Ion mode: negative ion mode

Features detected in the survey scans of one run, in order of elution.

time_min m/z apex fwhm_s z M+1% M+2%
14.44 263.174 7.4e0 3 - - -
14.45 118.933 2.3e1 18 - - -
14.45 183.868 1.2e1 4 - - -
14.46 523.082 6.1e0 6 - - -
14.47 709.487 5.6e1 5 1 52 -
14.47 199.857 5.2e1 10 - - -
14.47 325.193 3.2e1 3 - - -
14.47 114.940 3.1e1 19 - - -
14.47 112.987 2.4e1 9 - - -
14.47 184.872 1.2e1 6 - - -
14.48 800.599 3.8e1 16 - - -
14.48 290.796 1.3e1 5 - - -
14.49 144.927 5.6e1 8 - - -
14.51 172.869 1.3e1 7 - - -
14.52 134.898 3.4e1 4 - - -
14.52 174.871 2.7e1 11 - - -
14.52 201.861 1.6e1 5 - - -
14.53 176.863 1.6e1 5 - - -
14.53 875.497 8.1e0 3 - - -
14.54 485.292 4.4e1 4 - - -
14.54 800.610 3.9e1 5 - - -
14.54 329.128 1.6e1 3 - - -
14.55 1011.562 3.9e1 9 - - -
14.56 921.487 1.5e1 4 - - -
14.56 1133.863 1.4e1 2 - - -
14.57 274.799 1.9e1 5 - - -
14.58 697.511 2.5e1 5 - - -
14.58 684.482 2.0e1 3 - - -
14.59 486.277 1.2e1 4 - - -
14.60 777.480 3.0e1 4 - - -
14.60 174.868 2.6e1 3 - - -
14.60 1012.595 2.3e1 6 - - -
14.60 299.788 1.4e1 5 - - -
14.61 655.432 6.8e1 7 1 39 -
14.61 653.423 1.9e1 5 - - -
14.62 137.014 2.1e1 5 - - -
14.62 201.857 1.5e1 9 - - -
14.62 1134.845 1.3e1 4 - - -
14.62 129.936 7.0e0 3 - - -
14.63 216.858 2.5e1 5 - - -
14.63 793.494 2.2e1 8 - - -
14.63 283.796 1.5e1 3 - - -
14.64 778.487 1.6e1 7 - - -
14.64 1133.878 1.4e1 8 - - -
14.64 641.388 1.2e1 6 - - -
14.65 451.338 3.4e1 4 - - -
14.66 1011.579 3.9e1 4 - - -
14.66 102.935 2.2e1 11 - - -
14.67 800.583 4.1e1 4 - - -
14.67 775.476 3.8e1 9 - - -
14.67 189.857 1.0e1 5 - - -
14.69 447.258 5.9e1 31 - - -
14.69 1012.548 2.8e1 5 - - -
14.69 466.351 1.8e1 5 - - -
14.70 485.286 4.9e1 16 - - -
14.70 901.706 1.6e1 5 - - -
14.71 685.509 3.3e1 3 - - -
14.71 682.300 1.9e1 6 - - -
14.71 823.496 4.4e1 13 - - -
14.71 174.870 2.6e1 5 - - -
14.72 1011.559 4.2e1 5 - - -
14.73 799.592 6.8e1 6 - - -
14.73 681.309 4.7e1 7 - - -
14.73 824.514 2.2e1 7 - - -
14.73 176.865 1.7e1 12 - - -
14.75 859.427 1.4e1 5 - - -
14.76 710.487 3.4e1 6 - - -
14.76 283.789 1.2e1 4 - - -
14.76 200.864 4.6e1 8 - - -
14.76 465.354 3.8e1 4 - - -
14.76 325.185 3.1e1 7 - - -
14.76 409.254 2.1e1 3 - - -
14.78 216.856 2.4e1 8 - - -
14.78 669.493 1.5e1 8 - - -
14.80 200.860 5.4e1 16 - - -
14.80 174.867 2.5e1 6 - - -
14.80 274.793 2.2e1 5 - - -
14.80 437.343 1.7e1 5 - - -
14.81 684.489 2.3e1 10 - - -
14.81 118.932 2.3e1 16 - - -
14.81 805.591 2.1e1 5 - - -
14.81 172.866 1.3e1 7 - - -
14.82 184.869 1.6e1 8 - - -
14.83 767.454 2.7e1 10 - - -
14.83 1012.565 1.7e1 4 - - -
14.85 822.469 5.1e1 6 - - -
14.85 125.934 4.7e1 13 - - -
14.86 134.898 3.5e1 19 - - -
14.86 775.482 3.1e1 4 - - -
14.86 293.196 1.3e1 6 - - -
14.88 101.934 3.2e1 3 - - -
14.88 1134.855 1.9e1 3 - - -
14.89 451.340 5.2e1 8 1 39 -
14.89 114.939 3.1e1 14 - - -
14.89 272.796 2.0e1 9 - - -
14.89 395.266 1.2e1 4 - - -
14.89 141.930 1.2e1 9 - - -
14.90 283.789 1.4e1 4 - - -
14.90 183.858 9.0e0 4 - - -
14.91 465.352 4.6e1 5 - - -
14.91 669.509 3.1e1 10 - - -
14.91 123.905 1.4e1 3 - - -
14.91 214.869 1.1e1 4 - - -
14.93 172.868 1.1e1 4 - - -
14.93 684.491 2.3e1 4 - - -
14.95 713.191 2.0e1 4 - - -
14.96 200.863 6.6e1 12 - - -
14.97 184.863 1.9e1 8 - - -
14.98 176.862 1.9e1 5 - - -
14.98 169.885 9.1e0 4 - - -
14.99 485.283 4.4e1 4 - - -
15.00 437.347 2.3e1 7 - - -
15.01 711.509 3.0e1 4 - - -
15.02 709.491 7.3e1 6 - - -
15.02 465.343 4.5e1 5 - - -
15.02 172.866 1.5e1 6 - - -
15.02 217.855 1.3e1 3 - - -
15.03 685.492 3.5e1 5 - - -
15.03 1134.859 1.8e1 4 - - -
15.03 145.931 1.5e1 5 - - -
15.03 283.778 1.5e1 4 - - -
15.04 801.599 2.7e1 5 - - -
15.04 283.785 2.4e1 6 - - -
15.04 710.500 4.0e1 10 - - -
15.05 197.860 2.1e1 6 - - -
15.05 267.787 7.3e0 6 - - -
15.07 272.800 2.7e1 13 - - -
15.07 713.178 2.2e1 5 - - -
15.07 136.898 1.4e1 8 - - -
15.08 174.870 3.3e1 18 - - -
15.08 951.548 2.1e1 3 - - -
15.08 316.792 1.3e1 6 - - -
15.09 667.245 4.3e1 7 - - -
15.09 167.871 1.2e1 5 - - -
15.09 651.253 4.4e1 7 - - -
15.09 113.932 3.3e1 7 - - -
15.09 102.935 2.4e1 15 - - -
15.09 639.242 1.7e1 5 - - -
15.10 967.571 6.5e1 6 - - -
15.11 114.936 4.3e1 4 - - -
15.11 901.711 2.4e1 4 - - -
15.12 711.496 5.3e1 8 - - -
15.12 697.494 3.4e1 7 - - -
15.12 1085.500 3.0e1 6 - - -
15.12 1239.549 2.2e1 4 - - -
15.13 778.499 3.7e1 5 - - -
15.13 118.932 3.5e1 20 - - -
15.13 650.244 2.8e1 6 - - -
15.13 668.257 2.1e1 5 - - -
15.14 823.490 6.5e1 6 1 58 -
15.14 527.293 4.1e1 3 - - -
15.14 276.790 2.2e1 11 - - -
15.14 283.790 2.0e1 3 - - -
15.14 737.439 1.5e1 5 - - -
15.15 777.483 7.6e1 7 - - -
15.15 952.578 3.1e1 7 - - -
15.15 599.450 1.9e1 3 - - -
15.15 101.935 4.8e1 19 - - -
15.15 297.792 1.4e1 8 - - -
15.15 284.792 1.0e1 4 - - -
15.16 775.469 3.6e1 4 1 53 -
15.16 713.191 2.4e1 8 - - -
15.16 273.795 1.3e1 8 - - -
15.16 518.964 1.3e1 3 - - -
15.17 951.586 6.3e1 6 - - -
15.17 710.491 3.9e1 7 - - -
15.17 998.593 3.4e1 8 - - -
15.18 951.566 6.2e1 6 - - -
15.18 998.573 4.4e1 4 - - -
15.19 134.900 3.8e1 8 - - -
15.19 798.574 2.8e1 5 - - -
15.19 374.725 2.4e1 6 - - -
15.20 669.505 3.6e1 6 - - -
15.20 198.871 2.1e1 4 - - -
15.21 274.794 5.0e1 14 - - -
15.21 272.795 2.8e1 7 - - -
15.21 275.792 1.9e1 5 - - -
15.21 198.866 1.5e1 4 - - -
15.22 1133.850 3.0e1 4 - - -
15.22 880.415 2.1e1 4 - - -
15.23 174.867 3.3e1 6 - - -
15.23 901.709 3.2e1 4 - - -
15.23 952.564 2.7e1 5 - - -
15.23 531.124 1.5e1 5 - - -
15.23 1106.875 1.4e1 9 - - -
15.24 437.343 3.3e1 3 - - -
15.24 452.328 2.1e1 7 - - -
15.24 693.506 1.1e1 3 - - -
15.25 572.436 2.6e1 7 - - -
15.26 125.931 5.1e1 24 - - -
15.26 274.796 4.4e1 2 - - -
15.26 325.192 3.9e1 16 - - -
15.26 951.558 3.8e1 3 - - -
15.26 683.489 5.4e1 13 - - -
15.26 1135.865 2.4e1 3 - - -
15.26 707.500 2.2e1 5 - - -
15.26 466.351 2.0e1 11 - - -
15.26 823.489 1.6e1 3 - - -
15.29 851.524 4.4e1 12 - - -
15.29 901.734 2.9e1 3 - - -
